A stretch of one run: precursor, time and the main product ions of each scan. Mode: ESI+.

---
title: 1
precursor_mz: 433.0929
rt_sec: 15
mz_array: [80.9494, 104.9913, 138.0532, 140.0694, 147.0025, 160.0356, 165.0129, 194.0237, 203.0521, 207.0242, 214.0053, 267.0443, 268.0468, 347.0936, 365.1053, 366.1102]
intensity_array: [4, 5, 19, 4, 4, 7, 4, 4, 10, 5, 7, 71, 5, 6, 100, 11]

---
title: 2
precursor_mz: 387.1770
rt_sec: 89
mz_array: [86.0976, 97.0288, 116.0716, 128.1073, 132.1018, 164.1082, 192.0649, 194.1176, 197.1300, 212.1276, 229.1540, 230.1391, 242.1024, 243.1350, 248.1494, 307.1641, 355.1860, 373.1964]
intensity_array: [4, 4, 6, 3, 6, 12, 14, 5, 8, 18, 5, 100, 7, 6, 5, 23, 24, 5]

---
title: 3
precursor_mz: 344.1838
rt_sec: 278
mz_array: [314.1786, 342.1882, 344.1862]
intensity_array: [5, 7, 100]

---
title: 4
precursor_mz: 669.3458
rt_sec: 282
mz_array: [97.0267, 442.1602, 489.2819, 490.2855, 491.2997, 492.3064, 540.0056, 622.0298, 623.0297, 667.3246, 669.3444]
intensity_array: [3, 3, 23, 4, 33, 7, 5, 99, 20, 4, 100]

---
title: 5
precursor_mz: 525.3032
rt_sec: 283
mz_array: [137.0552, 343.2260, 345.2390, 347.2583, 348.2599, 523.2863, 525.3029]
intensity_array: [3, 6, 11, 9, 4, 38, 100]

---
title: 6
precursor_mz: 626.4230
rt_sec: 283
mz_array: [227.1788, 298.2142, 478.9935, 541.0068, 542.0123, 622.0278, 623.0327, 624.0348, 626.4202]
intensity_array: [3, 3, 4, 10, 3, 5, 100, 26, 9]

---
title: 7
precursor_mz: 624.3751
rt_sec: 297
mz_array: [304.1392, 306.1548, 477.9897, 540.0066, 558.0179, 622.0286, 624.3741]
intensity_array: [4, 11, 4, 11, 4, 100, 12]

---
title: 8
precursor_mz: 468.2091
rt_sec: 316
mz_array: [84.0815, 128.0715, 137.0598, 144.1017, 177.0514, 263.0819, 281.0909, 282.1013, 288.1446, 291.0734, 309.0854, 309.1247, 310.0903, 465.2863, 468.2085]
intensity_array: [10, 8, 13, 5, 9, 100, 33, 7, 5, 11, 29, 6, 5, 4, 23]

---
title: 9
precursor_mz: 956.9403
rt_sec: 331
mz_array: [109.1003, 121.1020, 129.0572, 135.1183, 145.0497, 163.0600, 163.1472, 325.1150, 365.1066, 395.2584, 489.2564, 490.2534, 541.2912, 580.2932, 614.3185, 614.8230, 615.3287, 615.8282, 616.3236, 616.8329, 631.2750, 635.3094, 641.2570, 691.2953, 712.3456, 712.8404, 717.3126, 751.3473, 751.8413, 785.3779, 785.8809, 786.3817, 786.8886, 787.3912, 793.3287, 956.9367]
intensity_array: [7, 9, 9, 8, 16, 15, 10, 12, 7, 9, 7, 8, 7, 12, 86, 60, 42, 19, 7, 7, 24, 10, 7, 9, 9, 7, 8, 12, 8, 100, 80, 50, 32, 9, 7, 52]

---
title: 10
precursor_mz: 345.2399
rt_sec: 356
mz_array: [133.1013, 137.0591, 345.2408]
intensity_array: [4, 13, 100]

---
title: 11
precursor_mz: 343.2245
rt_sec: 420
mz_array: [105.0689, 167.0869, 195.0730, 196.0820, 223.0765, 233.0691, 251.0707, 343.2240]
intensity_array: [4, 8, 6, 5, 18, 5, 9, 100]

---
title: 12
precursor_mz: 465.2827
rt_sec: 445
mz_array: [335.1909, 353.2009, 354.1946, 371.2082, 465.2810]
intensity_array: [11, 20, 6, 10, 100]

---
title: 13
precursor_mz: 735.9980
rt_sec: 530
mz_array: [89.0601, 133.0867, 166.0897, 177.1104, 184.0743, 188.1033, 599.4968, 600.5058]
intensity_array: [45, 48, 30, 46, 42, 26, 100, 27]

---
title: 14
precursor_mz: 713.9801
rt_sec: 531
mz_array: [89.0608, 133.0854, 144.0775, 166.0922, 177.1109, 377.2095]
intensity_array: [86, 100, 50, 59, 50, 25]

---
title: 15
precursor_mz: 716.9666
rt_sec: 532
mz_array: [144.0767, 166.0924, 333.1867, 365.1096, 377.2195, 573.4909, 575.5002, 716.9614]
intensity_array: [10, 9, 7, 8, 7, 11, 7, 100]

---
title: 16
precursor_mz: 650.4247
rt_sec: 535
mz_array: [89.0612, 133.0854, 134.0903, 144.0767, 166.0892, 177.1100, 188.1037, 210.1156, 333.1861, 377.2172, 647.4648, 648.4698, 650.4220]
intensity_array: [2, 4, 2, 6, 2, 4, 2, 2, 4, 3, 5, 4, 100]

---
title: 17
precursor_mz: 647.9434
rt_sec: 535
mz_array: [89.0604, 133.0864, 144.0744, 166.0899, 177.1113, 357.3333]
intensity_array: [60, 100, 34, 49, 40, 29]

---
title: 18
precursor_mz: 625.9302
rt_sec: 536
mz_array: [477.9921, 540.0078, 541.0089, 622.0287, 623.0311, 624.0323]
intensity_array: [3, 6, 8, 24, 100, 18]

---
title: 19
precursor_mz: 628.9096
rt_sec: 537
mz_array: [133.0878, 177.1152, 628.9127]
intensity_array: [5, 5, 100]

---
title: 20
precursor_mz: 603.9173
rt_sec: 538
mz_array: [89.0595, 133.0859, 144.0756, 166.0915, 177.1120, 289.1721, 365.1072]
intensity_array: [88, 100, 67, 26, 88, 37, 27]

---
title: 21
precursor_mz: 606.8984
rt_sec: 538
mz_array: [133.0881, 144.0790, 177.1110, 603.4515, 606.8964]
intensity_array: [8, 8, 8, 4, 100]

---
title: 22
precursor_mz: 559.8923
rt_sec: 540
mz_array: [89.0595, 133.0845, 141.1670, 144.0763, 166.0952, 177.1095]
intensity_array: [73, 100, 33, 77, 47, 41]

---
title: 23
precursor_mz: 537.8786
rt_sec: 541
mz_array: [89.0597, 124.0819, 133.0869, 144.0759, 166.0894, 177.1089, 221.1388]
intensity_array: [100, 45, 95, 62, 56, 95, 48]

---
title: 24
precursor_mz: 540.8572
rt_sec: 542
mz_array: [89.0598, 133.0862, 365.1048, 377.2166, 540.8580]
intensity_array: [12, 12, 10, 7, 100]

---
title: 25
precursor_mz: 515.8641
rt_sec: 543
mz_array: [133.0836, 177.1116, 377.2130]
intensity_array: [94, 100, 42]

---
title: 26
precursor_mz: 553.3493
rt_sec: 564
mz_array: [144.0756, 550.6258, 551.6223, 553.3546]
intensity_array: [40, 56, 37, 100]

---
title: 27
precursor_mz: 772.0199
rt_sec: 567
mz_array: [89.0610, 133.0867, 166.0909, 177.1063, 184.0742, 365.1072, 598.4880]
intensity_array: [57, 100, 46, 39, 38, 45, 45]

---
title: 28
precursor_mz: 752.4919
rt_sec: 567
mz_array: [89.0610, 133.0846, 166.0909, 184.0745, 188.1045, 709.3859, 710.3865, 752.4904]
intensity_array: [3, 3, 5, 19, 3, 5, 5, 100]

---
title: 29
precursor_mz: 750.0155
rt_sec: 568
mz_array: [133.0853, 166.0963, 177.1114, 710.3855]
intensity_array: [100, 56, 81, 59]

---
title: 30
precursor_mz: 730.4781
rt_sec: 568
mz_array: [89.0588, 117.0900, 133.0857, 144.0770, 166.0916, 177.1120, 184.0726, 188.1030, 333.1933, 377.2132, 421.2421, 728.0059, 730.4763]
intensity_array: [2, 2, 4, 2, 5, 4, 6, 2, 1, 3, 2, 1, 100]

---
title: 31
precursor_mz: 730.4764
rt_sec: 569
mz_array: [133.0828, 144.0748, 166.0915, 184.0748, 727.9993, 730.4768]
intensity_array: [4, 6, 4, 19, 4, 100]

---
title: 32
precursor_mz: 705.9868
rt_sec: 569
mz_array: [89.0608, 133.0859, 144.0784, 166.0884, 177.1122, 184.0738, 210.1194, 254.1430, 377.2142, 513.3816]
intensity_array: [18, 78, 100, 19, 37, 19, 17, 15, 23, 17]

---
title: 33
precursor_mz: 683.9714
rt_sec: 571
mz_array: [89.0580, 133.0859, 144.0766, 166.0902, 177.1136, 333.1842, 377.2177]
intensity_array: [48, 100, 92, 67, 84, 48, 55]

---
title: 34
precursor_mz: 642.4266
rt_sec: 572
mz_array: [89.0585, 133.0869, 144.0773, 166.0939, 177.1131, 333.1856, 421.2392, 569.3055, 640.4140, 642.4238]
intensity_array: [1, 4, 2, 1, 2, 1, 1, 1, 1, 100]

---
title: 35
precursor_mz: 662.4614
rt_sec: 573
mz_array: [89.0617, 133.0863, 144.0744, 166.0907, 177.1106, 188.1024, 377.2094, 622.0215]
intensity_array: [43, 100, 67, 33, 58, 51, 28, 39]

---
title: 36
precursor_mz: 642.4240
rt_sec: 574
mz_array: [133.0868, 144.0745, 166.0908, 177.1109, 188.1049, 377.2146, 419.2288, 421.2451, 642.4242]
intensity_array: [2, 2, 2, 2, 1, 1, 1, 1, 100]

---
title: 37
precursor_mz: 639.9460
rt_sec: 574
mz_array: [89.0604, 133.0849, 144.0750, 221.1371]
intensity_array: [96, 77, 100, 57]

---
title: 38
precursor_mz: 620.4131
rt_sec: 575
mz_array: [144.0776, 287.9448, 289.9442, 291.9382, 331.9530, 351.9583, 352.9407, 353.9556, 373.9656, 393.9698, 411.9827, 413.9784, 415.9695, 455.9883, 457.9768, 475.9952, 477.9893, 478.9910, 540.0059, 541.0059, 558.0172, 620.4116]
intensity_array: [3, 2, 3, 2, 4, 4, 2, 2, 2, 11, 2, 5, 7, 10, 3, 10, 18, 2, 50, 6, 17, 100]

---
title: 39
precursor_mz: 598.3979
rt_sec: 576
mz_array: [85.1045, 89.0598, 133.0854, 144.0769, 166.0890, 177.1135, 188.0956, 221.1393, 298.3134, 333.1879, 377.2167, 598.3985]
intensity_array: [1, 1, 2, 2, 1, 1, 1, 1, 1, 1, 1, 100]

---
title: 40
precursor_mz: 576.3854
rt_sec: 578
mz_array: [89.0601, 133.0850, 144.0798, 166.0897, 177.1120, 221.1402, 377.2180, 569.3130, 576.3853]
intensity_array: [1, 2, 1, 1, 2, 1, 1, 1, 100]

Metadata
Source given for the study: food metagenome
Instrument: maXis
Sample: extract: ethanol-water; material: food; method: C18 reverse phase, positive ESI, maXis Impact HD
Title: GFOP - Food - Plate1-26;28
